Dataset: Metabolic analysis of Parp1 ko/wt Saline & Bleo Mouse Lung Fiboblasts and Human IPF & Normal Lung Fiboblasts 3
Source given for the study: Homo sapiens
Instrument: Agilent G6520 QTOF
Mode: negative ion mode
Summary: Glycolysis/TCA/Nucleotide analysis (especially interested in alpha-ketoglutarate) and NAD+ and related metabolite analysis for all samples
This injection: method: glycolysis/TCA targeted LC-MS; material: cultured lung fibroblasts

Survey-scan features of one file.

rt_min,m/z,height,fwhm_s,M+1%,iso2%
4.81,239.200,2.2e3,25,-,-
4.81,293.204,1.3e3,9,-,-
4.82,325.211,1.6e3,14,-,-
4.84,499.290,1.3e3,23,-,-
4.84,534.290,1.0e3,15,-,-
4.84,323.188,9.9e2,18,-,-
4.84,497.288,7.7e2,7,-,-
4.84,421.224,7.5e2,7,-,-
4.86,247.170,1.9e3,22,-,-
4.86,407.264,1.4e3,22,-,-
4.86,235.180,1.0e3,16,-,-
4.87,359.221,2.3e3,28,-,-
4.87,497.284,9.4e2,21,-,-
4.89,114.030,1.4e3,34,-,-
4.89,530.266,1.3e3,13,-,-
4.89,176.044,1.3e3,24,-,-
4.89,324.261,1.2e3,14,-,-
4.89,341.208,7.3e2,12,-,-
4.91,485.278,3.1e3,25,-,-
4.91,221.066,1.0e3,30,-,-
4.91,299.001,7.3e2,8,-,-
4.92,1046.005,8.3e2,47,-,-
4.92,828.983,7.5e2,17,-,-
4.94,285.099,2.0e3,89,-,-
4.94,167.107,1.1e3,22,-,-
4.94,305.015,9.0e2,8,-,-
4.96,529.256,3.3e3,22,35,-
4.96,208.108,3.0e3,24,-,-
4.96,226.188,2.4e3,21,-,-
4.96,361.237,8.7e2,18,-,-
4.97,193.053,1.5e3,26,-,-
4.97,297.146,8.0e2,9,-,-
4.99,181.061,1.8e3,64,-,-
4.99,285.264,1.3e3,13,-,-
4.99,129.092,7.8e2,37,-,-
5.01,221.151,1.1e3,14,-,-
5.01,150.041,1.1e3,27,-,-
5.01,978.981,9.8e2,12,-,-
5.02,482.259,2.6e3,27,-,-
5.02,505.259,8.6e2,13,-,-
5.04,211.169,1.4e3,12,-,-
5.04,169.006,8.8e2,16,-,-
5.04,323.039,8.3e2,16,-,-
5.04,1008.013,8.0e2,15,-,-
5.06,331.254,2.8e3,23,-,-
5.06,322.046,2.1e3,16,-,-
5.06,539.138,1.2e3,18,-,-
5.07,241.081,1.2e3,20,-,-
5.07,336.225,1.2e3,20,-,-
5.07,361.240,9.5e2,10,-,-
5.07,221.014,9.0e2,12,-,-
5.07,596.524,8.1e2,59,-,-
5.07,298.999,7.3e2,9,-,-
5.09,307.235,2.9e3,10,-,-
5.09,243.195,1.7e3,23,-,-
5.09,354.191,1.2e3,22,-,-
5.09,505.255,1.1e3,17,-,-
5.09,241.084,1.0e3,18,-,-
5.09,770.513,9.1e2,32,-,-
5.09,315.197,7.5e2,16,-,-
5.09,169.011,7.3e2,10,-,-
5.11,472.182,2.0e3,69,-,-
5.11,228.079,2.0e3,33,-,-
5.11,379.238,1.6e3,25,-,-
5.11,211.172,1.4e3,8,-,-
5.11,298.245,8.1e2,11,-,-
5.12,300.260,2.1e3,23,-,-
5.12,480.324,1.1e3,10,-,-
5.12,332.207,9.9e2,22,-,-
5.12,185.151,9.2e2,5,-,-
5.14,240.080,3.0e3,70,-,-
5.14,237.149,2.6e3,19,22,-
5.14,269.233,2.0e3,7,-,-
5.14,247.041,1.0e3,39,-,-
5.16,269.240,2.0e3,44,-,-
5.17,235.177,8.6e2,20,-,-
5.19,243.071,2.2e3,12,-,-
5.19,371.198,1.1e3,19,-,-
5.19,129.090,8.2e2,77,-,-
5.21,285.102,1.8e3,12,-,-
5.22,333.207,3.3e3,17,-,-
5.22,793.507,1.6e3,22,-,-
5.22,539.148,9.4e2,11,-,-
5.24,333.204,2.9e3,25,-,-
5.24,117.074,2.5e3,51,-,-
5.24,331.259,2.2e3,28,-,-
5.24,309.171,1.8e3,24,-,-
5.26,242.178,1.6e3,8,-,-
5.26,571.266,1.3e3,29,-,-
5.26,359.216,1.1e3,8,-,-
5.26,339.211,1.1e3,49,-,-
5.26,223.018,9.9e2,45,-,-
5.26,539.159,8.5e2,10,-,-
5.27,488.247,3.1e3,22,26,35
5.27,171.099,1.1e3,35,-,-
5.27,241.078,9.0e2,8,-,-
5.27,871.537,7.4e2,5,-,-
5.29,247.038,9.5e2,14,-,-
5.29,352.216,9.2e2,7,-,-
5.29,297.144,8.6e2,6,-,-
